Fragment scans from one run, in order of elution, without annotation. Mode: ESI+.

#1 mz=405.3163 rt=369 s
100.075 3
100.111 98
101.114 7
112.086 4
114.090 61
115.093 4
128.106 30
141.113 7
142.086 100
143.089 8
156.102 42
157.105 3
185.165 37
186.168 4
196.133 5
199.180 7
210.149 6
213.160 46
214.163 6
227.176 17
241.191 4
244.213 17
255.170 11
269.186 12
290.726 4
299.244 17
299.746 7
326.244 63
327.247 11
340.259 51
341.262 10
347.267 4
354.275 11
357.297 12
371.313 15
405.320 29

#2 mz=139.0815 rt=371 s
96.044 74
110.060 47
110.075 42
111.096 32
112.076 42
115.039 100
115.055 55
116.047 87
121.074 42
122.062 71
123.974 55
128.062 74
130.933 32

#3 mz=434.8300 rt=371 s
95.084 3
112.086 5
114.090 7
116.069 2
128.107 5
129.101 26
130.086 4
142.086 15
147.112 6
156.102 3
166.086 4
185.165 5
196.135 2
213.159 12
225.171 3
227.174 3
257.197 9
266.203 2
269.187 7
275.209 4
276.709 4
279.170 19
280.174 4
310.274 6
312.228 5
322.743 3
326.244 27
327.246 5
340.259 4
382.786 7
385.292 3
403.301 3
425.829 17
426.328 8
426.829 3
434.834 100

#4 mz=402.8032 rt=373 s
100.111 39
112.086 6
114.090 60
128.106 29
129.102 8
141.113 6
142.086 100
143.089 8
156.101 39
157.105 4
185.165 32
196.133 4
199.180 9
210.149 5
213.159 41
214.163 5
227.176 17
241.190 5
244.213 16
255.170 15
269.186 10
283.717 5
292.237 4
299.244 13
299.746 5
326.243 68
327.247 11
340.260 27
341.262 6
347.267 4
354.275 12
357.297 24
358.299 5
371.314 4
378.962 8
379.296 5

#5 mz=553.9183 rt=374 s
116.070 24
129.101 11
132.101 4
147.113 6
169.133 7
174.055 4
197.127 11
211.180 14
213.123 9
215.139 4
239.176 10
243.184 4
257.197 3
312.192 15
336.227 7
369.952 4
370.289 4
378.284 4
378.961 15
379.294 4
385.292 5
394.299 6
405.321 4
409.293 8
427.825 16
428.324 4
428.829 3
434.835 4
435.299 5
547.921 4
548.427 4
550.296 4
550.356 5
551.286 5
551.905 4
553.924 100

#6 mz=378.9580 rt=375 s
95.084 2
97.100 1
101.106 1
109.100 1
129.102 13
130.105 1
240.171 1
257.197 4
289.217 1
294.892 5
295.226 3
320.295 1
321.244 1
338.306 1
354.271 1
358.943 1
359.276 1
360.274 1
364.946 1
365.281 1
367.284 2
368.266 1
368.957 1
369.290 1
372.958 14
373.291 11
373.957 2
374.962 4
375.297 4
376.291 1
376.779 5
377.281 3
378.962 100

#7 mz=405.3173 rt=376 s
100.111 14
112.086 4
114.090 68
115.093 5
128.106 8
129.102 9
141.113 6
142.086 100
143.089 8
156.101 11
185.165 20
196.133 5
199.180 14
210.148 4
213.160 23
227.176 21
244.213 7
255.170 13
258.228 6
269.186 6
292.236 5
299.244 8
326.244 46
327.247 8
340.259 36
341.262 7
354.275 6
357.297 11
371.312 9
372.958 3
375.296 3
378.962 25
379.296 17
385.293 9
385.794 4
405.320 14

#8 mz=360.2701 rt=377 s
95.085 5
97.099 4
109.100 2
114.090 2
115.086 3
116.070 3
128.106 3
129.101 19
130.065 2
130.084 3
130.105 2
132.050 2
149.074 12
154.159 4
156.101 18
188.072 2
205.097 3
218.049 4
233.132 39
234.136 4
257.197 5
275.084 3
281.117 2
290.221 3
294.893 4
311.120 3
331.075 3
345.184 16
346.185 3
348.932 4
350.266 3
354.271 7
354.940 5
356.259 2
357.127 100
358.130 28

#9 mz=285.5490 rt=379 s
95.084 21
101.106 7
102.054 4
107.085 4
109.100 8
115.086 3
129.102 100
130.105 9
195.149 3
205.133 4
212.175 4
221.091 5
222.159 6
240.171 6
257.197 29
258.200 6
275.208 3

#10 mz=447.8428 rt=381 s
100.111 3
112.086 6
114.090 29
129.102 5
141.112 3
142.086 51
143.089 5
173.128 17
185.165 21
196.133 8
201.123 16
213.160 37
214.162 4
220.168 8
225.171 8
227.176 9
245.186 22
255.170 10
276.710 13
277.211 5
312.228 7
314.208 4
326.244 100
327.247 17
333.253 11
333.753 4
340.260 15
341.770 7
374.289 4
374.959 4
389.794 9
390.296 4
439.328 13
440.331 4
445.306 3
447.845 6

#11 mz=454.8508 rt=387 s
100.111 13
112.086 7
114.090 34
129.102 3
142.086 78
143.089 6
156.101 4
185.165 23
186.167 3
196.133 11
210.149 3
213.160 34
214.162 5
220.168 6
225.171 9
227.176 16
255.170 19
256.174 3
269.186 4
276.710 7
283.717 7
284.218 3
326.244 100
327.247 17
340.259 39
340.762 6
341.263 7
348.779 9
349.279 3
354.274 5
357.297 5
396.802 8
397.302 4
439.328 9
453.343 10
454.855 6

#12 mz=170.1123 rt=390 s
100.989 5
101.986 6
102.011 10
103.052 10
104.049 42
104.956 5
104.994 5
105.045 5
105.070 5
109.003 4
114.091 4
115.053 4
116.049 7
116.988 5
117.057 44
118.064 78
120.074 5
123.004 9
124.965 6
125.002 9
125.991 5
128.049 93
129.047 10
130.038 5
130.066 7
131.067 6
132.044 100
133.044 8
137.923 4
144.019 4
145.075 7
146.059 20
146.099 4
153.014 4
156.045 7
167.946 5

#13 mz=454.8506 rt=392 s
100.111 13
112.086 5
114.091 29
115.093 3
141.113 3
142.086 61
143.089 5
156.102 4
185.165 22
186.168 4
196.133 6
210.148 3
213.160 34
214.163 4
220.168 5
225.172 4
227.176 11
239.187 3
255.170 11
276.708 5
283.717 5
312.228 3
326.244 100
327.247 17
333.252 4
340.259 31
341.262 5
348.779 8
349.280 4
354.273 4
357.297 4
396.802 7
397.303 5
439.327 9
453.342 7
454.855 7

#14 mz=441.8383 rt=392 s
129.102 4
173.129 4
185.165 11
201.124 3
213.160 18
235.180 16
245.186 5
326.244 100
441.841 9

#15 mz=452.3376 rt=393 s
100.111 5
112.086 3
114.091 12
129.101 2
142.085 27
185.165 15
186.168 7
196.133 4
213.159 27
214.163 15
215.165 2
227.175 5
235.180 9
236.183 13
237.187 2
255.170 5
276.710 2
312.228 2
326.243 74
327.247 100
328.249 20
329.252 2
340.259 10
348.778 3
396.801 3
439.325 3

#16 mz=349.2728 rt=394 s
95.084 11
101.004 4
102.053 4
105.070 4
107.085 4
115.087 9
127.087 4
128.106 5
129.101 63
130.063 5
130.088 6
130.104 4
133.033 5
142.065 14
142.085 5
144.046 4
147.114 4
159.091 21
162.037 100
163.039 11
164.033 6
172.079 4
188.090 8
216.106 9
225.139 14
240.173 4
257.196 9
258.202 5
271.144 7
275.048 8
290.899 4
300.114 6
305.060 9
326.240 5
346.123 16
347.128 4

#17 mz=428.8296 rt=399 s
101.106 3
109.100 1
115.086 2
129.101 43
130.085 6
130.104 3
146.059 3
147.112 10
174.055 12
226.156 3
243.181 14
244.185 2
257.198 8
258.181 2
259.194 2
275.208 16
276.211 3
294.278 2
306.732 2
312.290 7
315.736 2
340.282 2
371.276 1
385.293 3
389.290 2
403.300 1
410.295 1
411.316 2
414.297 3
419.828 14
420.328 10
420.828 2
425.311 2
426.962 2
427.302 4
428.834 100

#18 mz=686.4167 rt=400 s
116.070 11
129.101 5
142.085 2
185.163 3
196.136 3
213.158 9
227.175 2
230.114 3
233.164 3
255.169 2
326.244 100
327.246 26
388.255 7
418.198 2
425.313 2
428.826 3
434.831 3
439.327 45
440.331 16
441.843 8
462.187 3
531.279 3
552.410 6
553.421 8
553.923 3
554.930 5
556.345 3
558.913 3
560.934 4
561.433 2
567.941 3
575.264 3
575.448 3
595.431 3
665.494 3
686.426 6

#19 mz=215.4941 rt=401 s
95.084 8
97.063 3
97.100 4
98.060 3
101.106 12
105.069 4
107.084 4
109.101 4
112.075 3
113.107 2
114.090 100
115.089 8
121.100 3
129.101 80
130.086 12
130.104 3
142.085 10
146.119 3
147.113 7
156.138 4
167.062 3
191.086 2
191.119 4
192.093 5
208.145 3
209.129 8
210.826 4
211.161 2
212.147 7

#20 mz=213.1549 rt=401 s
95.084 5
98.059 14
101.107 3
105.043 2
105.068 3
114.090 100
115.093 8
121.075 2
129.101 16
138.127 6
142.087 2
154.073 6
167.059 5
185.073 3
191.118 4
211.143 9

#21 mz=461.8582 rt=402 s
100.111 32
114.090 34
128.106 10
129.101 8
142.086 73
143.089 5
156.102 15
185.165 27
196.132 5
199.180 4
210.149 4
213.160 41
214.163 5
220.168 3
227.176 15
239.186 3
241.189 4
244.211 3
255.171 10
269.186 8
326.244 100
327.248 20
328.250 3
340.259 45
340.761 3
341.262 9
354.275 12
355.279 3
355.786 13
356.287 5
357.298 3
371.311 4
403.810 4
439.327 7
453.343 5
461.862 11

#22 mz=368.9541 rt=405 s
95.084 11
109.101 12
115.085 23
128.107 11
129.053 10
129.102 100
130.086 11
257.197 26
275.210 12
290.219 15
294.892 19
310.274 10
312.287 18
340.266 11
354.273 12
359.947 30
360.285 17
361.780 9
363.949 12
364.284 28
364.951 15
365.288 10
365.952 64
366.287 58
367.137 9
368.959 83

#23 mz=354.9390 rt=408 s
97.063 11
107.084 12
109.100 13
115.086 15
120.080 13
128.070 13
129.101 100
130.086 14
130.105 14
144.042 13
220.167 11
222.161 11
257.195 19
268.225 16
273.157 18
275.208 12
282.242 12
287.048 12
294.891 11
305.058 23
337.881 18
350.932 11
351.261 18
352.267 12
352.878 11
353.220 13

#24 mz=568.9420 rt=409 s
116.069 19
117.074 2
129.101 16
130.104 2
148.061 2
213.124 3
251.177 3
257.197 2
323.193 6
326.244 7
327.247 2
340.321 3
341.325 2
379.970 2
385.291 10
385.791 3
386.296 2
409.291 3
419.290 2
439.330 3
442.336 2
448.853 2
466.303 2
499.294 2
513.385 2
541.317 2
553.925 3
559.938 3
560.434 4
560.934 3
561.935 3
565.914 2
566.426 2
566.910 3
567.429 2
568.946 100

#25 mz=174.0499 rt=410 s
97.935 3
100.076 3
100.982 3
101.003 6
101.039 21
102.045 6
103.054 8
104.048 54
105.045 5
107.085 3
107.973 4
111.983 3
113.962 4
115.053 14
116.944 5
117.057 32
118.064 35
119.067 5
127.043 7
128.049 83
129.016 4
129.045 28
129.114 3
130.038 3
130.066 11
132.044 100
132.068 5
136.115 3
143.071 5
145.066 4
146.061 19
146.083 3
156.065 3
160.020 4
172.037 3
174.054 8

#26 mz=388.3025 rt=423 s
95.085 3
97.099 2
114.055 1
115.085 1
129.102 21
130.106 2
214.987 2
240.169 1
257.197 5
274.191 2
289.218 2
294.892 4
295.228 2
308.976 2
326.243 2
349.238 2
354.270 1
358.943 3
365.286 2
366.338 2
368.287 2
374.961 2
375.298 2
376.781 6
376.963 2
378.282 2
380.903 2
382.304 12
382.966 6
383.302 2
385.292 28
385.794 12
386.245 2
386.294 2
388.306 100

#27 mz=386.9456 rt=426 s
95.085 16
97.101 5
101.106 13
109.100 6
111.090 4
112.074 4
114.092 3
115.085 4
119.086 3
123.117 4
129.102 100
130.065 3
130.085 3
130.105 11
133.101 3
136.974 7
139.086 3
144.044 3
145.076 3
195.150 5
205.133 5
222.159 6
240.171 7
257.197 24
258.199 4
267.180 3
285.193 5
294.892 5
295.224 4
368.266 5
368.769 2
369.773 3
376.782 9
377.277 4
378.287 2
385.292 26

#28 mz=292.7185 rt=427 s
95.084 15
96.080 6
97.099 3
99.079 2
101.107 7
105.030 2
105.069 5
107.085 5
109.100 5
111.091 7
112.077 5
113.107 2
114.090 2
115.053 4
115.086 4
121.099 2
129.102 100
130.087 7
130.105 6
139.085 5
146.127 3
147.113 2
153.102 2
156.111 2
193.100 3
195.148 7
203.085 3
205.133 6
212.177 5
221.094 2
222.160 6
223.144 4
240.171 4
257.196 15
258.182 5
275.209 3

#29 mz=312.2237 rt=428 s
95.085 9
96.080 3
100.075 2
101.106 4
102.090 2
103.054 3
105.069 5
109.099 3
111.093 3
112.073 3
114.091 17
115.087 4
118.064 2
120.043 4
127.085 2
129.102 39
130.064 8
130.106 3
136.974 2
142.086 5
143.154 3
144.043 4
146.060 2
150.128 2
159.068 2
170.155 2
171.149 100
172.153 8
185.164 2
196.134 3
199.144 15
205.132 4
222.161 3
238.156 2
257.197 6
312.228 5

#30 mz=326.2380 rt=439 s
95.085 5
98.094 2
100.074 39
101.077 4
101.106 4
105.070 5
111.091 2
114.090 36
116.968 3
118.983 2
122.095 3
128.071 5
129.102 23
130.065 5
130.104 3
134.979 3
142.084 5
144.044 3
154.160 4
171.152 2
185.165 100
186.168 10
193.132 2
195.147 2
196.133 4
213.160 30
214.165 5
252.159 6
257.196 5
295.204 2

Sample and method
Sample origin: Photorhabdus or Xenorhabdus
Acquired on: impact
Preparation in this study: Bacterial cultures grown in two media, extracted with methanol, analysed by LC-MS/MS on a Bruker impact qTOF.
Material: bacterial culture extract
Method: Bruker impact qTOF LC-MS/MS
Extract: methanol
Data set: PhotoXeno Thai screen
